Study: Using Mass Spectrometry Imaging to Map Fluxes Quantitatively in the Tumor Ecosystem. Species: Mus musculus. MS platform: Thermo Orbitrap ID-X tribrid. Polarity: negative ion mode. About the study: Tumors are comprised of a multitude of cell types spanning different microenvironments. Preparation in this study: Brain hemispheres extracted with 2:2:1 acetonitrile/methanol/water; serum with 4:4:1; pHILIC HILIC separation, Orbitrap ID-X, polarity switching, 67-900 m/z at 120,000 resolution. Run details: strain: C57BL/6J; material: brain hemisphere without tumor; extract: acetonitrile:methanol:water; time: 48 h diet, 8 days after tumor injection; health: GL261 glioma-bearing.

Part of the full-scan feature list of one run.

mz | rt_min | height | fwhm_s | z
105.936 | 4.91 | 6.5e3 | 12 | -
414.876 | 4.91 | 6.1e3 | 46 | -
270.812 | 4.91 | 5.8e3 | 163 | -
335.902 | 4.91 | 4.0e3 | 59 | -
149.045 | 4.91 | 3.2e3 | 14 | -
87.045 | 4.91 | 2.4e3 | 46 | -
74.991 | 4.91 | 2.0e3 | 29 | -
250.037 | 4.91 | 1.3e3 | 35 | -
192.903 | 4.91 | 1.3e3 | 23 | -
230.017 | 4.91 | 1.3e3 | 10 | -
75.962 | 4.94 | 1.9e4 | 44 | -
174.017 | 4.94 | 1.2e4 | 14 | -
175.025 | 4.94 | 1.1e4 | 10 | -
92.022 | 4.94 | 6.0e3 | 29 | -
96.970 | 4.94 | 5.0e3 | 17 | -
98.025 | 4.94 | 4.8e3 | 40 | -
167.019 | 4.94 | 4.5e3 | 12 | -
442.963 | 4.94 | 3.0e3 | 46 | -
199.170 | 4.94 | 2.7e3 | 52 | -
79.957 | 4.94 | 2.6e3 | 39 | -
293.891 | 4.94 | 2.4e3 | 36 | -
475.842 | 4.94 | 2.1e3 | 65 | -
237.951 | 4.94 | 2.1e3 | 40 | -
366.035 | 4.94 | 2.0e3 | 42 | -
332.884 | 4.94 | 2.0e3 | 23 | -
359.048 | 4.94 | 1.8e3 | 8 | -
395.868 | 4.94 | 1.8e3 | 21 | -
312.899 | 4.94 | 1.8e3 | 17 | -
236.929 | 4.94 | 1.8e3 | 19 | -
178.963 | 4.94 | 1.5e3 | 33 | -
290.037 | 4.94 | 1.5e3 | 8 | -
96.960 | 4.94 | 1.4e3 | 34 | -
126.905 | 4.98 | 2.4e4 | 53 | -
151.061 | 4.98 | 2.0e4 | 12 | -
112.052 | 4.98 | 2.0e4 | 51 | -
292.892 | 4.98 | 1.2e4 | 44 | -
173.957 | 4.98 | 1.1e4 | 8 | 1
139.984 | 4.98 | 7.3e3 | 6 | -
174.956 | 4.98 | 7.2e3 | 25 | -
114.056 | 4.98 | 6.3e3 | 8 | -
96.985 | 4.98 | 4.8e3 | 27 | -
364.985 | 4.98 | 4.4e3 | 42 | -
130.023 | 4.98 | 3.5e3 | 38 | -
168.050 | 4.98 | 3.4e3 | 59 | -
107.934 | 4.98 | 3.4e3 | 15 | -
148.033 | 4.98 | 3.1e3 | 42 | -
74.025 | 4.98 | 2.5e3 | 51 | -
333.012 | 4.98 | 2.3e3 | 12 | -
195.939 | 4.98 | 1.6e3 | 40 | -
784.152 | 5.01 | 8.0e3 | 11 | 1
88.040 | 5.01 | 6.9e3 | 40 | -
99.020 | 5.01 | 4.0e3 | 38 | -
117.929 | 5.01 | 3.7e3 | 42 | -
144.975 | 5.01 | 3.5e3 | 52 | -
169.098 | 5.01 | 3.4e3 | 33 | -
127.897 | 5.01 | 3.2e3 | 23 | -
234.933 | 5.01 | 3.2e3 | 38 | -
173.045 | 5.01 | 1.8e3 | 31 | -
476.840 | 5.01 | 1.6e3 | 58 | -
141.980 | 5.01 | 1.5e3 | 10 | -
173.044 | 5.01 | 1.5e3 | 37 | -
708.685 | 5.01 | 1.4e3 | 13 | -
139.984 | 5.04 | 1.1e4 | 8 | -
179.056 | 5.04 | 7.9e3 | 23 | -
391.571 | 5.04 | 3.3e3 | 10 | -
80.975 | 5.04 | 2.8e3 | 36 | -
145.051 | 5.04 | 2.7e3 | 17 | -
210.034 | 5.04 | 2.2e3 | 34 | -
129.056 | 5.04 | 1.8e3 | 42 | -
175.025 | 5.07 | 2.1e4 | 8 | -
100.986 | 5.07 | 6.5e3 | 49 | -
414.876 | 5.07 | 5.9e3 | 19 | -
75.009 | 5.07 | 4.2e3 | 15 | -
126.904 | 5.07 | 2.2e3 | 23 | -
209.027 | 5.07 | 2.1e3 | 25 | -
209.067 | 5.07 | 2.0e3 | 11 | -
143.916 | 5.07 | 1.7e3 | 59 | -
267.233 | 5.07 | 1.4e3 | 44 | -
305.045 | 5.07 | 1.3e3 | 25 | -
174.017 | 5.10 | 1.9e4 | 10 | -
99.009 | 5.10 | 1.1e4 | 11 | -
154.945 | 5.10 | 9.7e3 | 8 | -
125.900 | 5.10 | 8.7e3 | 19 | -
245.038 | 5.10 | 5.2e3 | 10 | -
178.051 | 5.10 | 3.8e3 | 70 | -
419.008 | 5.10 | 3.4e3 | 10 | -
140.986 | 5.10 | 2.8e3 | 23 | -
91.030 | 5.10 | 2.0e3 | 31 | -
196.061 | 5.13 | 7.1e3 | 11 | -
267.025 | 5.13 | 5.3e3 | 11 | -
191.067 | 5.13 | 3.2e3 | 11 | -
119.522 | 5.13 | 2.2e3 | 10 | -
262.033 | 5.13 | 2.0e3 | 10 | -
426.995 | 5.13 | 1.5e3 | 8 | -
195.051 | 5.17 | 2.0e4 | 6 | 1
131.046 | 5.17 | 4.3e3 | 11 | -
496.986 | 5.17 | 3.9e3 | 10 | -
91.040 | 5.17 | 3.1e3 | 35 | -
134.973 | 5.17 | 2.9e3 | 17 | -
166.957 | 5.17 | 2.6e3 | 44 | -
245.114 | 5.17 | 1.9e3 | 27 | -
96.977 | 5.20 | 2.2e4 | 27 | -
103.039 | 5.20 | 1.7e4 | 21 | -
96.970 | 5.20 | 6.4e3 | 21 | -
304.066 | 5.20 | 5.9e3 | 10 | -
313.931 | 5.20 | 5.4e3 | 44 | -
199.001 | 5.20 | 4.9e3 | 6 | -
103.043 | 5.20 | 3.7e3 | 13 | -
170.997 | 5.20 | 3.0e3 | 34 | -
166.975 | 5.20 | 2.3e3 | 10 | -
159.030 | 5.20 | 1.9e3 | 17 | -
174.955 | 5.23 | 8.0e3 | 17 | -
156.944 | 5.23 | 6.9e3 | 48 | -
165.040 | 5.23 | 6.7e3 | 13 | -
176.929 | 5.23 | 5.2e3 | 57 | -
382.995 | 5.23 | 3.6e3 | 56 | -
236.953 | 5.23 | 3.5e3 | 40 | 1
282.078 | 5.23 | 2.3e3 | 11 | -
101.061 | 5.23 | 2.3e3 | 32 | -
255.229 | 5.23 | 2.0e3 | 21 | -
273.943 | 5.23 | 1.7e3 | 23 | -
117.056 | 5.23 | 1.5e3 | 21 | -
232.925 | 5.26 | 2.6e4 | 42 | -
194.940 | 5.26 | 1.4e4 | 54 | -
180.066 | 5.26 | 1.3e4 | 6 | -
173.957 | 5.26 | 1.2e4 | 21 | -
99.009 | 5.26 | 1.1e4 | 6 | -
155.947 | 5.26 | 1.1e4 | 36 | 1
310.902 | 5.26 | 1.0e4 | 40 | -
114.936 | 5.26 | 9.3e3 | 38 | -
71.014 | 5.26 | 5.4e3 | 9 | -
173.496 | 5.26 | 4.9e3 | 21 | -
169.098 | 5.26 | 3.1e3 | 13 | -
234.924 | 5.26 | 2.8e3 | 32 | -
134.973 | 5.26 | 2.8e3 | 9 | -
256.050 | 5.26 | 2.8e3 | 11 | -
162.982 | 5.26 | 2.3e3 | 13 | -
311.902 | 5.26 | 2.1e3 | 40 | -
168.078 | 5.26 | 1.9e3 | 10 | -
294.889 | 5.26 | 1.9e3 | 38 | -
221.155 | 5.26 | 1.9e3 | 19 | -
122.968 | 5.26 | 1.8e3 | 44 | -
188.939 | 5.26 | 1.7e3 | 10 | -
152.980 | 5.26 | 1.5e3 | 17 | -
94.990 | 5.26 | 1.5e3 | 34 | -
158.952 | 5.26 | 1.3e3 | 50 | -
85.030 | 5.29 | 9.5e3 | 37 | -
176.028 | 5.29 | 7.4e3 | 8 | -
92.022 | 5.29 | 7.2e3 | 13 | -
171.030 | 5.29 | 6.5e3 | 10 | -
94.983 | 5.29 | 5.2e3 | 19 | -
132.868 | 5.29 | 4.7e3 | 30 | -
75.009 | 5.29 | 4.5e3 | 8 | -
233.924 | 5.29 | 3.9e3 | 42 | 1
90.028 | 5.29 | 3.9e3 | 55 | -
145.014 | 5.29 | 2.6e3 | 19 | -
89.941 | 5.29 | 2.2e3 | 34 | -
97.041 | 5.29 | 2.0e3 | 59 | -
94.985 | 5.29 | 1.6e3 | 17 | -
82.030 | 5.29 | 1.5e3 | 25 | -
321.048 | 5.29 | 1.4e3 | 21 | -
284.974 | 5.29 | 1.4e3 | 65 | -
68.996 | 5.29 | 1.3e3 | 65 | -
96.977 | 5.33 | 2.4e4 | 41 | -
87.009 | 5.33 | 2.2e4 | 40 | -
116.934 | 5.33 | 4.7e3 | 32 | -
87.004 | 5.33 | 3.3e3 | 46 | -
121.041 | 5.33 | 3.2e3 | 41 | -
146.046 | 5.33 | 3.1e3 | 28 | -
171.139 | 5.33 | 2.8e3 | 70 | -
185.007 | 5.33 | 2.7e3 | 9 | -
187.109 | 5.33 | 2.4e3 | 11 | -
161.045 | 5.33 | 2.3e3 | 38 | -
159.066 | 5.33 | 2.0e3 | 19 | -
116.035 | 5.33 | 2.0e3 | 17 | -
189.077 | 5.33 | 2.0e3 | 42 | -
242.052 | 5.33 | 2.0e3 | 13 | -
76.972 | 5.33 | 1.9e3 | 11 | -
237.062 | 5.33 | 1.7e3 | 11 | -
283.079 | 5.33 | 1.6e3 | 57 | -
296.971 | 5.33 | 1.4e3 | 7 | -
334.063 | 5.33 | 1.4e3 | 7 | -
181.070 | 5.36 | 1.2e4 | 7 | -
99.009 | 5.36 | 1.1e4 | 13 | -
341.172 | 5.36 | 8.2e3 | 7 | -
354.032 | 5.36 | 6.9e3 | 9 | -
206.103 | 5.36 | 6.0e3 | 9 | -
107.934 | 5.36 | 5.3e3 | 21 | -
98.025 | 5.36 | 5.1e3 | 55 | -
347.103 | 5.36 | 4.9e3 | 11 | -
211.001 | 5.36 | 4.2e3 | 11 | -
157.037 | 5.36 | 4.2e3 | 7 | -
73.029 | 5.36 | 4.2e3 | 13 | -
163.040 | 5.36 | 3.4e3 | 9 | -
93.035 | 5.36 | 3.3e3 | 17 | -
80.965 | 5.36 | 3.2e3 | 87 | -
83.014 | 5.36 | 3.2e3 | 21 | -
119.050 | 5.36 | 3.0e3 | 11 | -
390.098 | 5.36 | 2.3e3 | 9 | -
391.155 | 5.36 | 2.2e3 | 7 | -
